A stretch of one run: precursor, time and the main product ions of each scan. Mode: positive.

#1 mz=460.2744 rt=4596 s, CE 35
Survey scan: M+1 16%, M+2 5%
**LOW ABUNDANCE (0-5%)** 163.1790, 220.0706, 252.1046, 271.0137, 295.0699, 354.0169, 401.0982, 403.3795, 426.4373, 434.3141, 444.1769, 446.0125
**LESS ABUNDANT (5-20%)** 146.9832, 207.0547, 207.9684, 296.0247, 383.8902, 443.3424
**ABUNDANT (20-100%)** 425.7859

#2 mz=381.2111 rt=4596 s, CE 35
**LOW ABUNDANCE (0-5%)** 139.1507, 183.1048, 190.1354, 203.2266, 207.0517, 211.2397, 221.0470, 224.7843, 229.1016, 232.9680, 235.0816, 237.1302, 239.1749, 251.9731, 253.2115, 264.0404, 265.9395, 287.1978, 293.1961, 295.1214, 298.1644, 306.0897, 307.3104, 307.9427, 319.1761, 322.0531, 337.1135, 353.2277, 366.0255
**LESS ABUNDANT (5-20%)** 223.1264, 303.2153, 318.3387, 322.8758, 372.2659
**ABUNDANT (20-100%)** 251.1026, 363.3111

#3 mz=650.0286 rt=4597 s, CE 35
**LESS ABUNDANT (5-20%)** 276.0206, 307.2579, 325.2892, 351.2069, 377.3473, 379.2828, 381.3264, 387.6668, 395.2604, 396.3219, 419.4191, 430.3689, 433.2223, 438.4204, 441.0405, 445.0981, 447.4056, 462.9169, 496.6716, 501.7310, 503.3484, 520.4576, 521.2813, 524.4322, 536.4730, 545.4100, 575.4636, 576.2428, 597.2713, 622.0923
**ABUNDANT (20-100%)** 270.9984, 350.1195, 603.1328, 604.1799, 631.1435, 632.3925

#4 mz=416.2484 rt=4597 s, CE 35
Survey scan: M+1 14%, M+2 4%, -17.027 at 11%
**LOW ABUNDANCE (0-5%)** 156.0285, 162.9328, 165.2142, 189.0738, 195.0652, 213.1810, 220.2382, 225.2016, 235.0787, 245.2492, 247.0754, 255.2288, 271.2109, 296.3334, 305.1391, 307.2358, 315.2114, 319.0539, 327.2474, 329.1672, 340.1134, 343.2891, 354.1459, 355.2950, 356.3056, 361.1569, 376.4473, 380.0856, 391.4593, 393.4663, 397.2199, 400.3026
**LESS ABUNDANT (5-20%)** 303.2307, 386.9686
**ABUNDANT (20-100%)** 381.8364, 399.1754

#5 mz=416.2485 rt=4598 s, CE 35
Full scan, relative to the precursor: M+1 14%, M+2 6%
**LESS ABUNDANT (5-20%)** 120.9419, 129.1445, 151.1638, 157.0572, 166.9361, 181.1003, 199.1996, 253.2185, 259.1933, 263.0938, 274.8872, 279.8520, 283.2230, 286.1473, 300.7581, 309.0939, 321.1306, 324.1727, 325.3246, 329.1414, 333.3448, 337.0181, 353.3936, 355.2778, 359.3458, 363.1159, 371.3085, 397.1906, 400.4397
**ABUNDANT (20-100%)** 143.0057, 209.0560, 317.1598, 343.0589, 388.9889, 399.2606, 407.6872

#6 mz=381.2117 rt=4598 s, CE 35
**LOW ABUNDANCE (0-5%)** 122.8623, 151.1405, 163.1516, 174.8315, 177.0713, 179.0336, 195.2509, 209.0947, 240.0825, 275.1153, 279.1309, 280.1059, 281.1702, 282.3383, 283.2548, 291.2186, 293.3034, 308.3616, 309.2279, 323.0679, 324.9307, 333.2632, 339.1118, 345.3415, 349.3521, 357.0084, 362.2026, 364.3323, 372.4269
**LESS ABUNDANT (5-20%)** 147.0867, 207.1094, 222.9328, 321.3661, 336.6589
**ABUNDANT (20-100%)** 251.0641, 363.3502

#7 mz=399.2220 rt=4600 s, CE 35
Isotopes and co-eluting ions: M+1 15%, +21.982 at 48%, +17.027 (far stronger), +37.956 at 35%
**LOW ABUNDANCE (0-5%)** 255.0375, 265.1260, 307.2958, 315.9265
**LESS ABUNDANT (5-20%)** 126.8887, 133.0219, 170.8539, 193.0816, 197.1207, 256.2199, 257.0969, 267.0733, 296.9170, 299.2856, 321.0743, 325.1443, 340.3568, 343.1979, 357.1854, 363.4392, 372.2814, 380.3793, 397.1166
**ABUNDANT (20-100%)** 339.1982, 381.2822, 390.2709

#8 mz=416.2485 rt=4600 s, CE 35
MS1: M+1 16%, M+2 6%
**LOW ABUNDANCE (0-5%)** 153.9064, 198.1245, 216.2120, 220.2188, 228.2523, 252.1580, 252.9074, 256.0558, 267.0179, 294.0688, 297.9527, 310.9311, 318.1969, 344.1148, 380.0886, 381.2131, 385.9347
**LESS ABUNDANT (5-20%)** 225.8589, 254.1946, 291.7062, 295.2265, 307.7632, 308.9031, 325.4006, 341.1399, 356.2466, 367.1844, 369.3515, 372.1385, 377.0147, 401.0424
**ABUNDANT (20-100%)** 375.9428, 382.3526, 383.0181, 399.3198, 400.3572

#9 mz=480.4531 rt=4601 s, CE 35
**LOW ABUNDANCE (0-5%)** 227.1486, 313.0746, 318.1569, 420.2842, 423.4039
**ABUNDANT (20-100%)** 184.1370, 462.3918

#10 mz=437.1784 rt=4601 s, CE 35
**LOW ABUNDANCE (0-5%)** 143.0040, 159.2098, 223.2852, 241.2267, 279.2090, 281.3330, 307.3184, 393.2387
**LESS ABUNDANT (5-20%)** 157.1692, 181.9561, 185.0085, 209.9515, 251.2109, 265.2112, 271.1425, 280.0704, 285.0051, 289.1734, 322.9296, 353.3499, 354.8711, 362.1754, 370.3482, 377.0940, 378.2231, 390.4701, 394.3610, 399.2741, 402.3527, 404.1909, 405.0399, 407.2412, 407.9013
**ABUNDANT (20-100%)** 379.1807, 418.4626, 419.3389

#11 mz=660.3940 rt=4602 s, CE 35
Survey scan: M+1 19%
**LOW ABUNDANCE (0-5%)** 207.8040, 259.9042, 269.1071, 427.2331, 440.8749, 556.5673, 589.3729, 603.8801, 611.2313, 619.0754, 623.7375, 625.3208, 628.4915, 642.3841
**LESS ABUNDANT (5-20%)** 606.6463, 624.6572
**ABUNDANT (20-100%)** 445.4328, 463.3860, 607.3903

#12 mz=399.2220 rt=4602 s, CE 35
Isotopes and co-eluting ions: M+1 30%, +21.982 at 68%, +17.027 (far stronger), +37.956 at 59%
**LESS ABUNDANT (5-20%)** 143.0531, 153.0712, 165.2028, 191.0591, 196.9389, 214.7663, 235.1379, 236.9962, 251.2004, 278.2962, 298.9949, 303.2708, 308.0299, 318.2310, 325.1133, 326.3120, 341.4094, 357.1374, 362.9754, 371.0468, 396.1211
**ABUNDANT (20-100%)** 267.2147, 353.2371, 381.3239

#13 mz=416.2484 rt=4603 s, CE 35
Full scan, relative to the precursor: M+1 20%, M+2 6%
**LOW ABUNDANCE (0-5%)** 152.8998, 183.1424, 201.0430, 208.1416, 228.2291, 231.0744, 251.3078, 260.7955, 264.3321, 265.1248, 268.0995, 273.9332, 285.8767, 295.1600, 298.0004, 305.1797, 311.8014, 315.2808, 328.8242, 329.9757, 341.1924, 365.1149, 372.1100, 374.8934, 380.9866, 390.2471, 398.8249
**LESS ABUNDANT (5-20%)** 253.2249, 253.9796, 308.7048, 322.0536, 336.1104, 395.3798, 401.2267
**ABUNDANT (20-100%)** 382.8441, 400.2107

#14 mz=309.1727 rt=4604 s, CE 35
**LOW ABUNDANCE (0-5%)** 137.0462, 155.0307, 183.2277, 204.8528, 210.0323, 231.1736, 243.2066, 244.8059, 249.0406, 254.7882, 279.3186
**LESS ABUNDANT (5-20%)** 109.0105, 126.9711, 133.0227, 134.9685, 145.0690, 165.0860, 174.9643, 189.1169, 191.0480, 199.0336, 216.7696, 221.0822, 222.8936, 235.0755, 247.8078, 251.2490, 263.0400, 265.1384, 273.1749, 274.2004
**ABUNDANT (20-100%)** 102.9474, 146.9409, 179.0490, 267.1262, 291.1669

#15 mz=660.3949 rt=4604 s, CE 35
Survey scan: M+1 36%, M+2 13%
**LOW ABUNDANCE (0-5%)** 339.1843, 427.5231, 529.5470, 557.8671, 589.0704, 616.1293, 619.0466, 624.4103, 628.3984, 629.7226, 642.5274
**LESS ABUNDANT (5-20%)** 625.3350
**ABUNDANT (20-100%)** 445.3597, 463.3751, 607.2972

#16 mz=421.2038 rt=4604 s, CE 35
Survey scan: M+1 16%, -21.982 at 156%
**LOW ABUNDANCE (0-5%)** 169.0259, 214.0446, 273.1880, 289.1891, 332.3815, 375.1920, 403.2748, 405.2731
**ABUNDANT (20-100%)** 213.0675, 331.2481

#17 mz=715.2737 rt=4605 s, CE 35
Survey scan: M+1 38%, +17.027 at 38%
**LESS ABUNDANT (5-20%)** 342.2081, 499.1241, 508.2880, 580.5370, 617.3928
**ABUNDANT (20-100%)** 258.0779, 293.1377, 338.1487, 359.0580, 368.3569, 369.1985, 371.3313, 384.3805, 385.4481, 395.2224, 413.2590, 415.2233, 437.5343, 446.1583, 454.7053, 488.3071, 517.0626, 565.5070, 583.5729, 601.2153, 610.2509, 625.9543, 629.0071, 643.3722, 647.4227, 671.2748, 679.0472, 682.2133, 687.5350, 696.4164, 697.0444

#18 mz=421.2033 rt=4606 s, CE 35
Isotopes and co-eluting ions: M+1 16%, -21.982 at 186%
**LOW ABUNDANCE (0-5%)** 214.1488, 273.2699, 332.1014, 361.1790, 402.4807, 403.1512
**LESS ABUNDANT (5-20%)** 169.0642, 289.1091
**ABUNDANT (20-100%)** 213.0561, 331.1528

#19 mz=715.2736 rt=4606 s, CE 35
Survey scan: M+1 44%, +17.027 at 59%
**LESS ABUNDANT (5-20%)** 283.3290, 286.9095, 385.3824, 463.1967, 481.2745, 512.9919, 610.7538, 632.1905, 643.1127
**ABUNDANT (20-100%)** 253.2689, 266.2398, 292.3456, 326.8890, 384.2717, 409.0128, 425.8116, 459.3660, 469.9272, 471.6813, 507.0040, 511.0637, 521.6684, 542.2464, 567.7985, 569.0170, 573.9125, 592.5433, 625.0182, 630.6824, 655.3275, 657.2739, 668.9650, 673.9971, 678.7541, 682.2956, 696.5428

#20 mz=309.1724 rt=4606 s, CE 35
**LOW ABUNDANCE (0-5%)** 133.0526, 148.9020, 153.0786, 157.0594, 159.0163, 177.1261, 197.0935, 213.0639, 221.2457, 226.9320, 231.1038, 242.9836, 250.2853, 255.1915, 274.1399, 277.2143, 281.3195, 287.8272
**LESS ABUNDANT (5-20%)** 127.0049, 135.0148, 144.9584, 189.0681, 190.9300, 203.1851, 223.0672, 233.0673, 235.1555, 249.1715, 251.2234, 263.1112, 299.7462
**ABUNDANT (20-100%)** 102.9705, 147.0241, 179.0588, 267.0569, 291.0076

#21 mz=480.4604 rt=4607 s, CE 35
**LOW ABUNDANCE (0-5%)** 236.1853, 251.7662, 258.9816, 308.3284, 309.2305, 334.0494, 337.2169, 393.4000, 399.1371, 406.2610, 434.1217, 444.4902, 447.7744, 463.0370
**LESS ABUNDANT (5-20%)** 184.1002, 423.0462, 471.1050
**ABUNDANT (20-100%)** 462.3004

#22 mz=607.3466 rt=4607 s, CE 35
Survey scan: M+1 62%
**LOW ABUNDANCE (0-5%)** 275.2651, 285.3070, 311.2025, 321.2221, 337.2677, 353.3734, 393.3141, 411.1925, 423.4434, 427.3077, 441.3886, 445.3310, 471.3195, 473.2849, 491.3597, 515.3813, 529.3956, 533.4021, 547.4819, 553.2986, 561.3414
**LESS ABUNDANT (5-20%)** 195.2264, 253.2043, 267.0988, 269.1939, 303.2089, 339.2520, 359.2668, 377.2482, 479.4309
**ABUNDANT (20-100%)** 271.1450, 395.2135, 463.4454, 475.1503, 571.3081, 589.4820

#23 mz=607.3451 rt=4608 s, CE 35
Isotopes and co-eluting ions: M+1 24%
**LOW ABUNDANCE (0-5%)** 183.2121, 193.0595, 195.0158, 211.1039, 275.1633, 303.1045, 343.4174, 347.2300, 353.2659, 359.1155, 361.1381, 403.2397, 445.3287, 479.3759, 483.0425, 487.3205, 511.4681, 525.5961, 561.2241, 590.3283
**LESS ABUNDANT (5-20%)** 249.2392, 267.2916, 269.2230, 321.1015, 377.2313, 463.4368, 515.0020, 529.3745, 533.4064, 553.6025
**ABUNDANT (20-100%)** 271.1268, 339.2893, 395.2473, 475.2115, 571.3009, 589.2307

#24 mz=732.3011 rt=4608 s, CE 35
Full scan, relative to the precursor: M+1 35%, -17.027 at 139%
**LESS ABUNDANT (5-20%)** 223.2606, 253.0336, 266.2870, 335.2645, 398.1089, 408.1843, 444.1952, 444.9984, 477.1708, 486.4219, 490.2284, 495.1396, 501.1995, 512.8804, 539.0404, 570.5710, 577.5398, 597.4719, 602.5829, 614.2634, 616.0872, 618.5108, 630.3645, 651.4311, 686.8730, 696.3760, 713.3275
**ABUNDANT (20-100%)** 303.0870, 327.2632, 382.2894, 421.3742, 553.6133, 667.9921, 676.6780, 700.5461, 701.5065

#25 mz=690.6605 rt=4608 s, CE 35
**LESS ABUNDANT (5-20%)** 203.9574, 256.0904, 264.0123, 305.1067, 309.2435, 362.3967, 401.6698, 418.1541, 421.3702, 436.8391, 443.5223, 508.3892, 511.4385, 513.4533, 528.5806, 557.9407, 559.3250, 575.2545, 582.3707, 590.4468, 592.7737, 598.6172, 631.3999, 632.5740, 639.3519, 640.9758, 641.6799, 649.3542, 654.2952, 673.8268
**ABUNDANT (20-100%)** 395.3904, 516.9388, 609.6039, 630.4512, 645.4250, 672.4338

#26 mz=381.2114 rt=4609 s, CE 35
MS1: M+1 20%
**LOW ABUNDANCE (0-5%)** 147.9205, 345.9385
**LESS ABUNDANT (5-20%)** 116.0893, 135.0814, 146.9249, 152.1865, 169.8222, 170.9975, 186.1902, 202.9618, 235.1651, 239.1567, 251.1346, 261.1124, 290.1542, 295.3097, 295.9883, 307.0341, 311.0986, 315.0764, 322.2921, 323.2015, 324.6645, 333.4010, 335.9539, 337.3562, 341.3126, 345.2358, 347.2775, 358.8590, 365.2217, 373.4586
**ABUNDANT (20-100%)** 252.0742, 354.2869, 363.2434, 364.2664

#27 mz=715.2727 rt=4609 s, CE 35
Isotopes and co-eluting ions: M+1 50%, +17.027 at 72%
**LOW ABUNDANCE (0-5%)** 244.1625, 322.0627, 521.0688, 549.3359, 679.0607
**LESS ABUNDANT (5-20%)** 229.9896, 271.1223, 281.0770, 327.1749, 330.1462, 359.2981, 383.8611, 414.4707, 477.8499, 526.4185, 542.5068, 548.4106, 554.1650, 556.2331, 573.2433, 585.3665, 611.0741, 620.6414, 628.4971, 649.1288, 655.1910, 687.2167, 688.0655, 692.9178, 697.0826, 698.5892, 701.4980
**ABUNDANT (20-100%)** 462.9991, 670.3130, 699.4558

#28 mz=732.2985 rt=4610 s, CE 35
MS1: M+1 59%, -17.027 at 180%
**LESS ABUNDANT (5-20%)** 209.1017, 266.9252, 403.1758, 425.0977, 454.1667, 552.4029, 569.3000, 686.0504, 713.1016, 713.7155, 718.5931
**ABUNDANT (20-100%)** 259.2703, 281.1714, 305.2957, 334.2060, 338.0504, 390.9996, 406.3979, 407.7838, 427.3298, 452.3939, 467.2839, 471.3143, 480.4671, 507.4607, 560.6909, 562.9029, 570.2409, 578.6831, 643.5862, 654.6700, 678.0753, 686.8090, 689.6472, 699.8380

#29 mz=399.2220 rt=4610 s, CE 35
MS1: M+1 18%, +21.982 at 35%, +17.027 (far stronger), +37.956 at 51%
**LESS ABUNDANT (5-20%)** 181.2128, 225.1741, 243.1746, 258.1260, 269.8995, 272.2516, 273.1876, 297.9681, 310.0780, 311.2635, 329.9969, 342.3344, 343.2664, 351.2553, 356.9120
**ABUNDANT (20-100%)** 250.0494, 254.1504, 256.2061, 283.2841, 323.1865, 354.2068, 355.1428, 368.0074, 368.8950, 382.2329, 383.4165

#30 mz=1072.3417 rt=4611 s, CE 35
**LOW ABUNDANCE (0-5%)** 520.3220, 580.3094, 651.3246, 671.0580, 708.5236, 718.7594, 723.2657, 774.6726, 843.8145, 874.3350, 880.2446, 891.6843, 987.5514, 1027.8992
**LESS ABUNDANT (5-20%)** 409.3345, 508.2399, 543.6260, 747.8552, 779.3162, 788.4130, 789.4667, 796.3344, 819.6759, 837.9407, 844.4834, 845.2743, 870.3773, 899.6855, 910.5552, 964.3688, 1025.6532, 1053.3770
**ABUNDANT (20-100%)** 747.1512, 873.4545, 908.5931, 909.3074

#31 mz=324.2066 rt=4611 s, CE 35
**LOW ABUNDANCE (0-5%)** 212.1622
**ABUNDANT (20-100%)** 268.1351

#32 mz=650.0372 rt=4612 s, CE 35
**LESS ABUNDANT (5-20%)** 278.3331, 286.3128, 297.2644, 311.0665, 315.2366, 325.2588, 327.3448, 329.3058, 349.4041, 410.1216, 423.2134, 433.2089, 445.4781, 479.4650, 512.5844, 514.0361, 515.1791, 517.1755, 536.4854, 537.6142, 558.8616, 569.3010, 577.4971, 626.7435, 635.1223
**ABUNDANT (20-100%)** 271.0568, 350.1199, 396.1678, 399.2505, 408.0657, 460.2787, 475.2015, 603.2167, 604.0337, 631.4885, 632.4319

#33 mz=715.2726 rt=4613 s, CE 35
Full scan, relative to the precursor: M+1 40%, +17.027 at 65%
**LESS ABUNDANT (5-20%)** 327.2659, 420.2829, 425.2297, 446.3722, 484.9016, 497.0842, 509.4200, 511.5129, 527.6058, 531.8107, 584.6502, 643.4783, 679.5848
**ABUNDANT (20-100%)** 286.0912, 302.7347, 314.3192, 367.1320, 368.2619, 380.0856, 443.4531, 463.4133, 486.0422, 499.5058, 525.4383, 582.1988, 587.0455, 611.0438, 628.2867, 650.2791, 655.7042, 670.2324, 675.0245, 681.3849, 682.5404, 698.4588, 699.1654

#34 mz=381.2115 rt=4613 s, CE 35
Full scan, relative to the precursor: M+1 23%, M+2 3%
**LOW ABUNDANCE (0-5%)** 134.0859, 137.0644, 144.9953, 157.1916, 163.0935, 165.1354, 187.1430, 192.0299, 193.1309, 197.0449, 222.9022, 235.2727, 237.0703, 239.1392, 289.0008, 309.0680, 324.1268, 335.0109, 340.1220, 341.1454, 346.7925, 350.0660, 352.3977, 365.2275
**LESS ABUNDANT (5-20%)** 148.1316, 174.1814, 268.1218, 280.0952, 323.1217, 336.1458, 338.0717, 346.0386, 372.7121
**ABUNDANT (20-100%)** 363.3372, 364.2771

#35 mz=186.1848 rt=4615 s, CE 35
**LOW ABUNDANCE (0-5%)** 73.9923, 98.9407, 144.0681, 168.0962
**LESS ABUNDANT (5-20%)** 88.0801
**ABUNDANT (20-100%)** 115.9862

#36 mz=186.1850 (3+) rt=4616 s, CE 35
**LOW ABUNDANCE (0-5%)** 70.9781, 73.9168, 98.9854, 168.0696
**LESS ABUNDANT (5-20%)** 88.0065, 144.0212
**ABUNDANT (20-100%)** 116.0218

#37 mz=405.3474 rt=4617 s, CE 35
**LESS ABUNDANT (5-20%)** 136.9901, 139.0050, 174.0479, 217.2480, 232.0583, 251.2165, 252.1626, 274.9868, 307.3697, 309.1643, 311.0414, 313.1839, 330.9152, 337.1381, 365.3473, 373.0494, 388.3921, 389.7402
**ABUNDANT (20-100%)** 284.2909, 285.0145, 297.2839, 345.2674, 361.1113, 387.1796, 396.0182

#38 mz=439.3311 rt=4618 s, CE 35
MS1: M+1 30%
**LESS ABUNDANT (5-20%)** 175.2157, 177.0793, 215.2370, 220.2216, 253.2829, 262.2043, 267.9962, 270.8669, 277.2210, 282.0867, 341.1487, 358.2885, 366.3007, 372.3854, 376.1180, 378.3496, 380.3057, 381.7409, 395.4543, 396.2888, 402.0950, 404.9280
**ABUNDANT (20-100%)** 221.1830, 296.2698, 299.2101, 394.2630, 408.2232, 422.2462, 423.2546

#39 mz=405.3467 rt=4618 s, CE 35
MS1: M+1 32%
**LOW ABUNDANCE (0-5%)** 243.9938, 261.0385
**LESS ABUNDANT (5-20%)** 186.2127, 207.1186, 211.0512, 212.1851, 215.2661, 239.9751, 243.1430, 245.2492, 249.2280, 254.9396, 272.3008, 282.8526, 284.2725, 286.1814, 301.3318, 303.3626, 307.0413, 337.2039, 341.9659, 344.3408, 349.2979, 361.1104, 369.4475, 375.1837, 377.9792, 384.7264, 395.9841
**ABUNDANT (20-100%)** 220.1628, 315.2216, 345.3649, 347.1903, 371.2163, 377.2683, 387.3127

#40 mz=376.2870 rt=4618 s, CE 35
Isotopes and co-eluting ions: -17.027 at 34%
**LESS ABUNDANT (5-20%)** 118.9916, 173.1595, 187.1713, 209.2620, 211.8636, 224.8822, 227.0872, 233.2487, 236.0689, 250.1452, 256.3220, 263.1651, 276.0182, 285.9119, 302.3003, 312.2054, 315.3295, 319.3418, 340.4117, 344.0516, 359.0076, 367.2697
**ABUNDANT (20-100%)** 317.2156, 320.3179, 341.2567, 344.9999, 345.9052, 358.3083

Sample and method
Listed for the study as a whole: Petroselinum crispum, blank sample
Mass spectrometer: LTQ-FT (Thermo Fisher Scientific)
Sample: organism: Petroselinum crispum; tissue: shoot; treatment: greenhouse grown, 34S labeled; cultivar: Paramount
Title: LC-MS analysis of parsley
Repository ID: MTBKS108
